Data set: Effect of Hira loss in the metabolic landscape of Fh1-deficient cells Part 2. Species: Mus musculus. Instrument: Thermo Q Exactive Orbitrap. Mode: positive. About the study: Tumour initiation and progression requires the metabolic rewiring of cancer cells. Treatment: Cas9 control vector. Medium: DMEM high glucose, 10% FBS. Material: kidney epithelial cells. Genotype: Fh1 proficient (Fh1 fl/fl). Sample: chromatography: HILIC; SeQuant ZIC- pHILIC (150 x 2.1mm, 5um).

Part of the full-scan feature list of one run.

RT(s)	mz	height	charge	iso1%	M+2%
155	383.217	6.5e5	1	22	-
155	365.207	3.1e5	-	-	-
155	526.293	3.0e5	-	-	-
155	332.185	3.0e5	1	22	-
155	482.405	1.5e5	-	-	-
155	750.542	1.2e5	1	63	-
155	283.175	1.2e5	-	-	-
156	522.355	1.3e6	1	25	-
156	400.244	1.1e6	-	-	-
156	151.096	9.0e5	-	-	-
156	432.280	8.5e5	1	25	-
156	524.371	8.4e5	1	32	-
156	344.228	5.8e5	-	-	-
156	564.359	4.2e5	-	-	-
156	404.187	3.9e5	-	-	-
156	482.324	3.6e5	-	-	-
156	480.308	3.5e5	-	-	-
156	438.298	3.2e5	-	-	-
156	151.032	2.7e5	-	-	-
156	608.385	2.5e5	-	-	-
156	354.285	2.2e5	-	-	-
156	466.329	2.0e5	-	-	-
156	229.141	1.9e5	-	-	-
156	528.309	1.5e5	-	-	-
156	251.175	1.2e5	-	-	-
157	494.324	1.2e6	1	20	-
157	388.254	7.9e5	1	19	-
157	256.165	7.8e5	-	-	-
157	482.360	7.7e5	-	-	-
157	146.980	7.3e5	-	-	-
157	214.253	7.0e5	-	-	-
157	520.332	6.8e5	-	-	-
157	343.295	6.6e5	-	-	-
157	468.308	5.7e5	-	-	-
157	502.293	5.1e5	1	32	-
157	288.253	5.0e5	1	20	-
157	193.134	4.6e5	-	-	-
157	316.284	4.4e5	-	-	-
157	122.096	3.3e5	-	-	-
157	81.045	3.3e5	-	-	-
157	300.201	3.1e5	-	-	-
157	82.053	3.1e5	-	-	-
157	231.170	3.0e5	-	-	-
157	299.305	2.8e5	-	-	-
157	477.270	2.7e5	-	-	-
157	240.170	2.7e5	-	-	-
157	74.060	2.5e5	-	-	-
157	274.274	2.0e5	-	-	-
157	394.353	1.7e5	-	-	-
157	172.133	1.7e5	-	-	-
157	147.055	1.4e5	-	-	-
157	370.233	1.2e5	-	-	-
157	313.321	1.2e5	-	-	-
157	156.138	1.2e5	-	-	-
159	253.128	1.4e6	-	-	-
159	164.054	1.3e6	-	-	-
159	152.070	1.3e6	-	-	-
159	190.090	1.3e6	1	21	-
159	233.149	1.2e6	-	-	-
159	284.295	1.2e6	-	-	-
159	226.180	1.1e6	-	-	-
159	394.189	1.0e6	-	-	-
159	306.181	9.7e5	-	-	-
159	210.079	9.4e5	-	-	-
159	260.185	8.8e5	-	-	-
159	190.053	8.5e5	-	-	-
159	127.087	6.6e5	-	-	-
159	101.071	6.5e5	-	-	-
159	318.300	6.3e5	-	-	-
159	247.166	5.0e5	-	-	-
159	262.143	4.9e5	-	-	-
159	116.053	4.6e5	-	-	-
159	286.310	3.9e5	-	-	-
159	187.108	3.8e5	-	-	-
159	244.263	3.6e5	-	-	-
159	97.040	3.5e5	-	-	-
159	334.295	3.4e5	-	-	-
159	183.102	3.1e5	-	-	-
159	172.097	3.0e5	-	-	-
159	225.123	2.9e5	-	-	-
159	264.143	2.7e5	-	-	-
159	86.096	2.6e5	-	-	-
159	524.298	2.4e5	-	-	-
159	601.334	2.4e5	-	-	-
159	111.055	2.3e5	-	-	-
159	102.055	2.3e5	-	-	-
159	120.066	2.2e5	-	-	-
159	295.165	2.1e5	-	-	-
159	198.113	2.0e5	-	-	-
159	142.123	1.9e5	-	-	-
159	190.050	1.9e5	-	-	-
159	180.102	1.8e5	-	-	-
159	227.139	1.7e5	-	-	-
159	361.222	1.7e5	-	-	-
159	186.112	1.6e5	-	-	-
159	268.154	1.6e5	-	-	-
159	155.118	1.5e5	-	-	-
159	240.136	1.5e5	-	-	-
159	156.102	1.4e5	-	-	-
159	128.107	1.4e5	-	-	-
159	342.264	1.3e5	-	-	-
159	264.159	1.3e5	-	-	-
160	509.185	1.2e6	-	-	-
160	215.139	9.3e5	-	-	-
160	380.256	6.9e5	-	-	-
160	196.064	6.6e5	-	-	-
160	250.093	5.6e5	-	-	-
160	261.121	5.3e5	-	-	-
160	170.117	5.1e5	-	-	-
160	312.191	3.9e5	-	-	-
160	342.202	3.8e5	-	-	-
160	140.082	3.5e5	-	-	-
160	274.140	3.1e5	-	-	-
160	272.185	2.8e5	-	-	-
160	124.100	2.7e5	-	-	-
160	147.027	2.6e5	-	-	-
160	116.071	2.5e5	-	-	-
160	157.097	2.2e5	-	-	-
160	505.221	2.0e5	-	-	-
160	150.038	1.8e5	-	-	-
161	168.066	1.2e6	-	-	-
161	79.021	8.4e5	-	-	-
161	150.055	7.1e5	-	-	-
161	98.984	5.2e5	-	-	-
161	106.086	2.7e5	-	-	-
161	142.086	2.2e5	-	-	-
161	138.055	2.1e5	-	-	-
161	213.122	1.8e5	-	-	-
161	186.222	1.6e5	-	-	-
162	171.078	1.3e6	-	-	-
162	124.076	1.0e6	-	-	-
162	88.076	7.0e5	-	-	-
162	347.140	6.1e5	-	-	-
162	254.160	4.3e5	-	-	-
162	95.060	3.2e5	-	-	-
162	106.065	2.2e5	-	-	-
162	193.097	2.1e5	-	-	-
164	90.091	3.2e5	-	-	-
164	266.138	2.9e5	-	-	-
164	169.097	1.5e5	-	-	-
165	203.102	3.2e5	-	-	-
165	99.055	1.5e5	-	-	-
165	143.081	1.4e5	-	-	-
165	196.077	1.4e5	-	-	-
166	157.170	2.8e5	-	-	-
168	130.050	1.0e6	1	9	-
168	137.046	3.0e5	-	-	-
168	129.139	1.5e5	-	-	-
168	147.168	1.2e5	-	-	-
169	315.158	4.9e5	-	-	-
169	309.326	2.7e5	-	-	-
169	85.027	1.5e5	-	-	-
170	377.145	4.0e5	1	23	-
170	233.152	2.1e5	-	-	-
170	163.053	1.8e5	-	-	-
171	120.081	1.3e6	-	-	-
171	160.097	1.9e5	-	-	-
171	610.214	1.4e5	-	-	-
171	173.081	1.3e5	-	-	-
173	146.165	1.4e6	-	-	-
173	98.984	5.1e5	-	-	-
173	486.281	1.6e5	-	-	-
173	215.023	1.2e5	-	-	-
174	208.118	2.6e5	-	-	-
174	283.103	2.2e5	-	-	-
174	212.065	1.3e5	-	-	-
174	521.336	1.2e5	-	-	-
175	151.061	2.5e5	-	-	-
176	247.144	1.3e5	-	-	-
176	425.214	1.2e5	-	-	-
176	129.066	1.2e5	-	-	-
178	111.067	2.8e5	-	-	-
178	220.086	2.1e5	-	-	-
178	212.128	1.5e5	-	-	-
178	275.103	1.4e5	-	-	-
179	453.188	1.0e6	1	18	-
179	184.097	6.7e5	-	-	-
179	323.181	3.1e5	-	-	-
180	461.210	1.0e6	1	22	-
180	98.984	5.5e5	-	-	-
180	221.115	4.1e5	-	-	-
180	258.074	3.0e5	-	-	-
180	175.108	2.0e5	-	-	-
180	88.022	2.0e5	-	-	-
180	390.223	1.9e5	-	-	-
180	264.082	1.5e5	-	-	-
180	191.111	1.3e5	-	-	-
180	475.169	1.2e5	-	-	-
183	79.021	7.3e5	-	-	-
183	88.076	6.2e5	-	-	-
183	220.129	5.6e5	-	-	-
183	346.032	1.9e5	-	-	-
183	480.231	1.7e5	-	-	-
184	255.145	2.2e5	-	-	-
184	305.124	1.9e5	-	-	-
184	186.124	1.6e5	-	-	-
184	220.100	1.5e5	-	-	-
184	116.107	1.3e5	-	-	-
185	90.055	2.7e5	-	-	-
185	257.113	1.9e5	-	-	-
